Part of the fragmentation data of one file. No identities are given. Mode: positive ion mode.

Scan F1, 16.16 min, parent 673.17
347.0745/9;348.1793/12;426.3970/10;444.3733/13;473.3620/17;
474.3787/11;508.2857/11;509.2577/16;510.2361/41;511.2656/11;
525.2873/10;526.3603/13;540.2678/11;541.1993/13;542.1852/11;
543.2384/13;544.2400/18;555.3605/9;556.4589/10;557.3364/21;
558.3921/22;559.4066/13;612.4502/9;627.7136/16;628.4877/18;
629.4147/32;636.2697/16;637.1755/16;650.3098/11;653.6541/22;
654.3798/100;655.3779/77;656.3732/30;662.6537/23;663.3567/31;
664.2566/29

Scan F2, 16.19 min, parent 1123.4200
592.4452/12;630.6003/9;678.5801/10;789.6862/9;797.3286/15;
798.3359/11;829.5339/8;870.9336/11;895.7877/13;920.9086/15;
931.3633/12;933.0779/10;943.4509/20;949.4807/8;993.8868/9;
1007.4340/24;1009.4849/9;1019.0983/12;1035.7272/9;1040.8950/16;
1048.7521/18;1049.3850/11;1056.5612/17;1061.1862/15;1070.8741/21;
1078.3413/15;1079.3621/15;1080.5608/13;1086.4783/17;1087.5167/9;
1088.5563/9;1103.4163/10;1104.3020/100;1105.4836/70;1106.0997/19;
1106.7201/15

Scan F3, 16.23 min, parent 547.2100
205.1791/26;286.2670/12;304.3620/9;365.2076/13;366.1850/14;
399.1827/15;400.2776/17;414.3145/14;415.2472/16;417.3808/11;
418.3023/11;419.3400/11;427.1929/11;429.4432/9;431.3010/10;
432.2783/9;433.2301/13;434.2434/9;435.3389/17;457.1419/17;
485.4426/10;486.3964/10;489.3391/12;502.4763/14;503.4856/10;
510.2701/13;511.4292/16;512.4156/9;525.1674/9;528.3053/99;
529.3224/100;530.3627/40;531.2736/10;537.1464/46;538.1410/49;
538.9783/17

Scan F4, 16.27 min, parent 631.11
402.3926/9;403.4602/8;414.2245/7;416.2675/8;465.2954/7;
467.2410/7;468.2895/7;482.3054/9;483.4353/14;484.3499/28;
498.3058/15;499.4084/17;501.4077/12;502.3359/15;510.2543/11;
513.4131/9;514.5054/8;515.3855/18;516.4236/18;517.3566/22;
518.2709/8;531.4708/10;548.5660/9;563.7659/10;570.3099/11;
571.3665/8;586.4600/22;587.5739/12;594.3513/8;595.3783/12;
600.5663/8;612.2992/100;613.2833/87;614.3412/25;621.1689/37;
622.0122/22

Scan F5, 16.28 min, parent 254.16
194.2131/100;212.1869/5;220.1359/4;235.2012/6;236.1850/12;
237.1347/56

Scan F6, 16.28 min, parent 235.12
70.0829/9;118.0873/80;129.1517/17;138.0864/11;162.1380/100;
166.0953/90;167.1902/7;188.1172/5;189.2312/4;190.0788/26;
191.1986/9;207.2156/59;216.1249/43;217.1231/54;218.1301/23;
226.1534/5;229.1425/5

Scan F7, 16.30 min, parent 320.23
130.1713/5;147.1447/6;148.1069/4;159.0392/8;185.1953/21;
186.1235/7;187.1165/9;188.1169/8;200.1635/6;204.2473/37;
205.1563/10;206.1124/7;212.8456/5;214.0596/7;215.1729/7;
229.2086/21;230.2423/8;235.2045/6;258.2616/5;260.2238/10;
261.1824/31;262.1864/6;273.3061/9;274.2487/8;275.2084/9;
276.2532/5;283.1846/6;284.2129/6;301.2114/100;302.1684/44;
303.2072/45;304.3448/9

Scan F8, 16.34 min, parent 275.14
118.0606/5;129.1576/15;140.1446/7;142.1745/6;147.0906/12;
156.1698/5;157.1649/24;175.1858/60;176.2009/4;185.1584/6;
186.1121/8;199.2179/10;212.0141/5;215.1589/18;228.1465/5;
229.2395/9;230.1672/7;238.0576/7;239.1219/15;240.1854/8;
246.9857/6;256.1707/56;257.1798/100;258.2092/26;259.1928/8;
267.9787/5;269.2131/5

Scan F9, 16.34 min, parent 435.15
129.1194/12;213.2337/29;263.1512/26;264.1244/32;264.9238/12;
270.2178/16;272.1428/32;279.1583/18;287.2259/13;288.3023/27;
303.1736/18;304.1689/13;305.1277/17;323.2899/17;344.0812/20;
345.1265/78;345.8721/19;353.1806/66;354.0887/34;374.2870/15;
376.1588/17;388.1756/15;389.2070/14;390.2531/20;391.3657/17;
399.4245/13;400.4552/19;405.2223/12;406.3761/13;416.1710/88;
417.1894/100;418.2846/55;419.3892/21;425.0775/78;426.1571/72;
427.1094/30

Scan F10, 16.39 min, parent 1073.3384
625.3417/19;675.6627/19;710.9955/19;729.3887/30;749.2172/34;
776.5374/30;791.3846/17;796.4526/17;797.4858/26;808.6715/16;
828.8754/25;854.5438/24;870.8003/26;883.6022/18;892.6232/18;
900.3390/23;901.4442/37;933.0496/38;935.5981/24;983.4072/20;
987.8455/20;1010.1249/24;1012.3922/48;1013.3036/16;1014.4977/48;
1028.6539/59;1029.7491/32;1030.7649/28;1037.9130/22;1050.7362/17;
1052.9260/22;1054.3224/54;1055.2571/100;1056.5546/62;1057.2565/20;
1063.2142/22

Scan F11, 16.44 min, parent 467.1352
285.3437/10;286.1711/9;303.2155/13;304.2702/10;305.2852/20;
319.1606/9;320.2698/9;335.1821/9;338.2570/35;347.2929/19;
351.2886/19;352.1097/12;353.2477/19;369.3726/11;377.1974/10;
393.0038/12;395.3811/9;396.3787/12;404.3343/12;407.2302/23;
408.2504/18;409.1734/10;410.0550/9;416.2855/15;421.3276/17;
422.3685/42;423.3480/11;430.3346/15;436.0457/13;438.0863/11;
444.0503/10;448.2323/100;449.2520/76;450.3022/28;457.1325/77;
458.1002/32

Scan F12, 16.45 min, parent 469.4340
229.2310/18;240.1596/11;247.2108/12;307.2618/12;322.2278/16;
323.2221/8;324.2596/8;329.0785/9;336.2518/15;338.1668/10;
340.1488/27;341.1132/8;349.1512/8;350.3112/8;353.3254/10;
355.2276/24;356.1338/11;369.2197/15;379.4041/10;397.3957/10;
398.3374/9;402.9870/9;407.4016/9;412.4128/9;423.4600/9;
424.3059/19;425.2450/19;433.3854/11;434.2933/11;439.1926/10;
440.2360/8;447.6650/10;450.4548/96;451.3477/100;452.3192/41;
453.3125/11

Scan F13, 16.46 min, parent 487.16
229.1679/11;244.2334/17;245.1790/37;265.1173/12;297.0997/19;
315.1069/36;324.1257/14;339.3363/13;340.2654/12;341.2354/13;
353.3329/15;355.2393/16;356.2886/16;358.1890/19;359.3167/17;
366.0689/21;371.1966/44;372.1747/16;373.2164/21;375.4083/12;
380.9571/11;383.0960/40;387.4638/15;401.2164/44;430.4974/18;
442.3071/11;443.1623/21;451.3184/10;452.3000/13;468.3156/77;
469.3203/100;470.3133/38;471.3266/13;477.1756/62;478.1405/60;
478.9767/16

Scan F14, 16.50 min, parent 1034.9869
530.2025/22;551.4147/13;578.5040/10;705.3318/17;790.4092/11;
792.1609/23;793.1532/14;831.1493/11;832.2445/15;854.3453/10;
868.8413/16;872.2784/13;873.4153/11;889.4944/10;903.4489/10;
904.8896/14;907.6396/13;914.6221/12;915.2526/13;920.3472/22;
924.3802/13;948.1780/10;961.0876/11;973.6019/21;974.5970/33;
975.6238/18;989.4296/25;991.1383/30;998.3196/17;1004.3094/10;
1015.6002/37;1016.4791/45;1017.4471/100;1018.3325/49;1020.0858/17;
1024.8456/16

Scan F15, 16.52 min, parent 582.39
397.3398/7;416.3995/8;418.3776/12;419.4724/7;434.4138/9;
435.3369/10;450.4471/10;452.3302/17;453.4554/34;461.2918/8;
462.3388/9;464.2410/7;466.2588/16;468.2957/22;469.6685/9;
484.3622/10;494.3871/9;509.3793/7;510.3147/10;519.3169/11;
521.2977/8;522.2708/8;523.0364/11;537.2201/22;538.3940/21;
539.2684/15;540.3810/7;545.4197/11;546.4397/11;551.1721/13;
563.3390/100;564.3487/86;565.2983/34;566.2877/14;572.5243/45;
573.6913/13

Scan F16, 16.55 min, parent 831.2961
383.1895/24;401.3380/18;469.1896/86;487.0929/54;488.1132/25;
555.2118/75;556.2709/23;573.1504/76;574.2101/21;591.1772/18;
602.3060/13;641.2712/81;642.3756/32;659.3153/81;660.3674/45;
699.3448/15;700.3293/13;702.2873/19;715.3388/13;716.5746/16;
717.5145/16;727.2882/100;728.3394/67;745.3381/80;746.3328/26;
750.2804/25;756.2991/12;768.4547/13;786.1678/16;787.3959/18;
788.4812/16;812.4453/43;813.5031/93;814.4573/56;815.4032/22;
821.2062/14

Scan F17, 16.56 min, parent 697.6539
356.1677/11;453.4679/12;454.3462/13;470.3289/16;471.2705/12;
527.1844/30;528.2842/16;529.2318/14;551.2968/13;552.1821/16;
557.5059/10;565.2916/12;566.4128/10;567.4057/19;568.4057/17;
569.4707/16;570.3927/14;571.3445/14;582.3373/12;583.3087/21;
584.4819/31;585.4041/14;637.4221/10;654.4009/26;655.3339/47;
656.4358/13;662.3036/15;663.3495/14;668.3832/14;671.5726/10;
680.4075/77;681.4369/100;682.4266/46;683.4894/18;689.1246/35;
690.2150/42

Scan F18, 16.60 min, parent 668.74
423.2435/7;429.3077/8;453.2812/8;520.3708/12;521.3566/10;
522.3873/7;526.7709/8;527.3926/21;535.4139/9;536.3027/14;
538.3873/14;539.3378/29;540.4225/16;552.3588/18;553.4573/17;
554.4493/13;555.4281/8;569.2872/8;577.2661/7;596.4483/9;
606.4016/7;607.4315/14;608.3683/8;610.3601/16;623.4684/17;
624.3757/20;625.3933/11;631.4675/13;632.3986/13;633.3470/11;
637.1862/7;649.4229/82;650.4849/100;651.4411/31;658.6696/20;
659.5568/21

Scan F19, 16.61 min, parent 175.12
60.0867/49;70.0499/7;112.0919/8;129.1539/11;157.1579/98;
158.1319/100;165.1062/4

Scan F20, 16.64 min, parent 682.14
423.1879/11;468.1045/10;527.0377/20;528.1100/17;533.3461/15;
543.4080/13;550.4487/10;551.4824/15;552.4322/26;553.3433/28;
563.1627/10;565.2386/11;566.2844/13;567.4882/20;568.2905/16;
582.3793/10;591.1415/10;607.2911/16;608.4785/11;619.4641/16;
620.4628/13;621.2993/12;623.3218/15;624.1703/23;636.6731/15;
637.3601/35;638.1787/12;639.1465/24;645.4310/13;651.0193/13;
653.5591/15;663.2097/100;664.4279/99;665.5273/35;666.3746/12;
671.2510/13

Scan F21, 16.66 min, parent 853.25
347.1332/16;348.1706/11;365.1852/8;366.1703/4;467.2987/5;
468.3596/6;509.1786/35;510.2692/39;511.2852/16;527.2145/39;
528.2516/48;529.2211/14;629.2555/5;630.3127/7;671.3281/25;
672.3097/59;673.3046/19;674.2937/5;689.2585/35;690.2809/100;
691.2400/33;692.2407/9;732.2513/10;733.3969/5;790.7576/4;
791.5558/21;792.3007/100;793.3459/35;794.4524/8;809.4921/5;
833.6755/7;834.3873/18;835.3903/21;836.3683/10

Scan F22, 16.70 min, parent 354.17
129.0271/5;132.0615/19;174.1255/14;191.2443/11;192.2340/7;
221.1039/7;225.2446/6;241.1389/6;242.0734/15;249.2972/6;
254.2051/15;263.2053/57;265.3124/6;267.1670/9;269.2465/10;
272.0444/100;272.8450/29;273.8737/9;279.3246/6;280.3157/6;
281.1974/6;284.2692/8;293.2416/6;309.1574/8;310.0544/5;
311.1325/8;318.3010/9;323.3533/6;335.1736/32;336.2476/45;
337.2032/18;338.2933/8;344.2046/36;344.9762/46;345.8401/28;
347.0524/8

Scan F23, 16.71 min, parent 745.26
401.1165/13;402.4060/13;470.1498/19;487.1480/16;527.2321/92;
555.2671/14;573.4453/28;574.2430/17;582.2321/35;583.2257/21;
598.3472/17;613.1849/18;616.2991/13;630.3359/18;631.5326/24;
641.4092/18;655.0710/13;659.3384/26;671.3790/18;673.3612/19;
682.8483/14;683.6506/13;684.4294/15;685.4562/17;700.3764/25;
701.5557/17;702.4507/14;708.3430/14;709.4347/14;721.4456/17;
726.3451/71;727.3855/100;728.3971/47;729.2683/14;734.9038/18;
735.5200/25

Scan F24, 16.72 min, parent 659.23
383.1852/23;401.3669/23;414.1788/12;431.3940/17;469.2560/42;
471.4301/14;487.1463/44;495.3186/12;511.3333/17;512.2989/19;
527.3014/23;528.3817/28;529.4125/13;530.4123/24;543.2905/27;
544.2528/22;545.3538/12;546.3192/13;555.2908/38;559.1127/13;
572.6933/15;573.3526/32;598.2156/12;599.3669/12;614.3097/12;
615.3685/27;616.4981/12;623.4253/14;628.2475/16;640.3469/77;
641.3949/100;642.3911/64;643.5357/15;648.9910/48;649.6974/34;
650.6084/30

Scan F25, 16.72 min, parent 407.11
203.1590/28;226.1664/11;227.1384/5;240.7347/5;245.1344/14;
266.1986/7;275.1944/5;287.3203/5;289.2543/6;294.1319/7;
308.0879/5;315.8704/6;317.1564/9;318.3008/6;322.2026/5;
323.1543/5;340.2177/5;347.1032/100;348.2087/16;349.0987/7;
357.1323/4;358.0435/5;360.3923/8;362.2040/12;363.1654/8;
370.4047/7;371.3146/9;377.0911/5;378.1891/6;388.3876/40;
389.2881/69;390.3690/13;394.7918/7;397.0619/22;397.9964/34;
399.0096/17

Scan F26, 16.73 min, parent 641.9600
299.2737/11;398.3650/9;437.2964/10;479.3336/13;492.4484/9;
493.5704/10;494.3337/15;495.3275/13;504.1161/10;509.3690/12;
510.3325/10;511.3072/13;512.2927/26;513.3594/21;521.2426/20;
524.5322/12;525.4274/16;526.3845/29;527.3077/23;528.3619/10;
550.8121/10;579.3830/9;581.1504/11;596.4059/15;597.3732/23;
598.3825/12;599.5754/11;605.3876/18;618.4137/9;619.1633/11;
622.4112/55;623.3442/100;624.3242/56;625.2644/20;631.5459/47;
632.4484/51

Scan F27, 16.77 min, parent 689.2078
347.1404/26;348.1694/25;349.1283/7;365.1985/23;366.2334/19;
367.1907/4;468.3175/7;509.3266/29;510.2502/81;511.2447/20;
512.3264/4;527.2597/39;528.2914/100;529.2512/24;530.3871/4;
558.2314/4;559.2070/5;561.3206/4;570.2941/11;573.5027/4;
600.2334/4;629.4810/13;630.2865/65;631.2922/18;654.4159/5;
671.5964/12;672.3953/29;673.3964/25;674.3386/11;680.6694/7;
681.6596/6;682.6508/4

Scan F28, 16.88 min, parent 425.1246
148.1040/5;203.0403/14;211.1921/6;215.2439/8;237.1724/45;
243.1325/5;245.1160/100;261.2452/5;265.1626/12;266.2743/20;
277.2106/10;282.2657/6;293.2240/6;294.2903/6;295.2826/5;
308.2932/5;309.2908/5;310.2500/12;311.2646/5;312.3512/8;
344.0476/4;365.2008/8;378.2213/6;381.2612/7;388.1265/4;
389.2033/6;406.3100/29;407.2821/33;408.2850/13;415.1183/18;
416.0235/22;416.8682/7

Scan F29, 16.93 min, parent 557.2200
195.1844/8;213.1452/13;281.1512/56;299.1908/50;328.2778/38;
329.0454/14;365.2293/9;367.1779/100;385.2408/90;410.3109/13;
424.3339/9;425.2087/11;426.3167/8;427.3127/9;428.3087/12;
437.2715/10;441.3032/9;442.3470/25;443.2766/9;444.2588/9;
453.1646/94;454.3141/10;471.3026/81;497.3473/9;498.3675/13;
507.5957/16;512.3643/10;513.2774/12;521.2410/8;535.0798/8;
538.2853/77;539.3132/74;540.3254/24;547.0528/27;548.0612/34;
548.9465/9

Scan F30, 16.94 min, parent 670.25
347.2618/33;417.2536/15;426.3620/13;507.1594/15;509.2557/83;
522.4880/12;523.4384/13;525.3721/10;527.1642/18;528.3536/10;
537.8431/26;540.4880/21;541.4557/14;542.3757/9;552.3766/10;
553.3862/9;554.3947/25;555.4299/15;556.4301/11;564.3508/9;
569.2103/10;579.2577/10;580.1525/9;588.4946/11;598.4758/9;
608.5404/10;612.3993/9;625.3959/29;626.3762/12;633.5103/10;
639.1385/10;651.3474/100;652.2761/76;653.3341/32;660.1230/55;
661.0519/24

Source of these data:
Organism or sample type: Bacillus
Instrument: LTQ FT
Material: bacterial colony
Method: nanoDESI LTQ FT
Project: MS/MS networking guided analysis of molecule and gene cluster families - Figure 1
